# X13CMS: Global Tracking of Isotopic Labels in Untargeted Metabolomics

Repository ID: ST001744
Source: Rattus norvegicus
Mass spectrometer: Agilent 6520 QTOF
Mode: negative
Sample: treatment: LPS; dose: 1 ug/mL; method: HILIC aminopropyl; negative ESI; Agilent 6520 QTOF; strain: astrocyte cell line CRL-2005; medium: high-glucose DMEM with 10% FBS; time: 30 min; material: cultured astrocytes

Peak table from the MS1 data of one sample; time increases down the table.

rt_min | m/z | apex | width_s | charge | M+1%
12.75 | 172.957 | 5.7e3 | 179 | - | -
12.75 | 312.131 | 5.1e3 | 151 | 1 | 20
12.75 | 282.115 | 2.7e3 | 9 | - | -
12.75 | 323.106 | 2.5e3 | 38 | - | -
12.76 | 215.097 | 4.2e3 | 22 | - | -
12.76 | 414.177 | 2.8e3 | 54 | - | -
12.78 | 545.247 | 7.8e3 | 53 | - | -
12.78 | 567.230 | 4.0e3 | 46 | - | -
12.78 | 785.402 | 3.9e3 | 47 | - | -
12.78 | 677.318 | 2.4e3 | 49 | - | -
12.79 | 392.197 | 1.0e4 | 63 | 1 | 23
12.79 | 654.334 | 5.2e3 | 47 | 1 | 34
12.79 | 167.055 | 3.8e3 | 34 | - | -
12.81 | 589.212 | 2.9e3 | 46 | 1 | 35
12.81 | 807.383 | 2.8e3 | 38 | 1 | 44
12.83 | 281.246 | 5.9e3 | 370 | - | -
12.83 | 143.106 | 4.9e3 | 62 | - | -
12.83 | 698.297 | 4.5e3 | 43 | 1 | 33
12.83 | 61.020 | 4.2e3 | 301 | - | -
12.83 | 523.265 | 3.2e3 | 49 | - | -
12.83 | 257.035 | 2.6e3 | 23 | - | -
12.84 | 358.115 | 5.2e3 | 22 | - | -
12.84 | 221.011 | 3.1e3 | 30 | - | -
12.86 | 514.277 | 5.7e3 | 34 | - | -
12.86 | 201.037 | 4.3e3 | 64 | - | -
12.86 | 281.090 | 2.2e3 | 46 | - | -
12.87 | 472.173 | 4.7e3 | 55 | - | -
12.87 | 144.991 | 2.7e3 | 164 | - | -
12.87 | 231.133 | 2.5e3 | 52 | - | -
12.89 | 371.060 | 2.3e3 | 13 | - | -
12.89 | 160.043 | 2.2e3 | 15 | - | -
12.90 | 68.996 | 4.3e3 | 211 | - | -
12.90 | 87.043 | 3.1e3 | 108 | - | -
12.92 | 341.098 | 3.6e3 | 4 | - | -
12.94 | 103.040 | 6.9e3 | 86 | - | -
12.95 | 282.115 | 2.6e3 | 22 | - | -
12.97 | 275.102 | 2.7e3 | 22 | - | -
12.98 | 345.126 | 3.4e3 | 4 | - | -
12.98 | 712.293 | 2.4e3 | 18 | 1 | 38
13.00 | 450.156 | 3.9e3 | 25 | 1 | 25
13.00 | 135.037 | 3.8e3 | 22 | - | -
13.01 | 581.224 | 3.1e3 | 22 | 1 | 36
13.03 | 188.089 | 2.4e3 | 34 | - | -
13.04 | 319.090 | 2.4e3 | 35 | - | -
13.04 | 248.043 | 2.4e3 | 12 | - | -
13.11 | 190.017 | 5.8e3 | 68 | - | -
13.11 | 226.058 | 2.6e3 | 24 | - | -
13.12 | 156.999 | 4.1e3 | 154 | - | -
13.12 | 275.096 | 2.4e3 | 12 | - | -
13.14 | 167.049 | 5.0e3 | 29 | - | -
13.17 | 237.013 | 3.6e3 | 52 | - | -
13.23 | 309.112 | 3.1e3 | 44 | - | -
13.39 | 263.061 | 2.5e3 | 8 | - | -
13.42 | 160.040 | 2.5e3 | 26 | - | -
13.44 | 430.170 | 2.2e3 | 56 | - | -
13.47 | 219.042 | 2.9e3 | 8 | - | -
13.50 | 748.268 | 2.9e3 | 46 | - | -
13.51 | 295.123 | 2.2e3 | 11 | - | -
13.53 | 1143.472 | 2.4e3 | 38 | - | -
13.55 | 618.204 | 2.8e3 | 53 | - | -
13.55 | 144.064 | 2.6e3 | 92 | - | -
13.55 | 160.040 | 2.4e3 | 23 | - | -
13.56 | 808.225 | 5.2e3 | 54 | - | -
13.56 | 428.174 | 5.1e3 | 51 | 1 | 29
13.56 | 880.340 | 4.1e3 | 49 | - | -
13.56 | 821.381 | 2.9e3 | 39 | - | -
13.56 | 1141.473 | 2.8e3 | 37 | - | -
13.58 | 691.313 | 7.0e3 | 45 | - | -
13.58 | 882.338 | 3.0e3 | 45 | - | -
13.58 | 693.310 | 3.0e3 | 42 | - | -
13.59 | 334.139 | 2.7e3 | 14 | - | -
13.59 | 242.057 | 2.6e3 | 12 | - | -
13.62 | 298.110 | 5.8e3 | 56 | - | -
13.62 | 806.227 | 5.4e3 | 54 | 1 | 31
13.64 | 692.308 | 9.9e3 | 41 | - | -
13.64 | 619.201 | 8.2e3 | 54 | 1 | 25
13.67 | 486.132 | 8.8e3 | 53 | - | -
13.67 | 881.336 | 8.6e3 | 46 | - | -
13.69 | 488.137 | 6.3e3 | 43 | - | -
13.69 | 1083.516 | 4.1e3 | 32 | - | -
13.69 | 675.159 | 2.8e3 | 54 | - | -
13.69 | 295.121 | 2.3e3 | 27 | - | -
13.72 | 341.101 | 2.7e3 | 41 | - | -
13.73 | 112.050 | 3.6e3 | 177 | - | -
13.75 | 544.091 | 4.7e3 | 63 | - | -
13.75 | 248.044 | 3.2e3 | 8 | - | -
13.75 | 677.156 | 2.8e3 | 56 | - | -
13.76 | 300.106 | 2.3e3 | 52 | - | -
13.78 | 597.299 | 6.7e3 | 48 | 1 | 36
13.80 | 167.044 | 6.5e3 | 79 | - | -
13.80 | 371.052 | 3.2e3 | 91 | - | -
13.81 | 223.996 | 6.0e3 | 68 | - | -
13.81 | 413.022 | 4.0e3 | 70 | - | -
13.81 | 604.322 | 3.7e3 | 23 | 1 | 38
13.81 | 359.060 | 2.7e3 | 20 | - | -
13.83 | 448.303 | 6.7e3 | 24 | 1 | 36
13.83 | 419.112 | 2.8e3 | 73 | - | -
13.84 | 356.069 | 3.0e3 | 58 | - | -
13.87 | 546.088 | 4.7e3 | 65 | - | -
13.87 | 415.019 | 3.8e3 | 71 | - | -
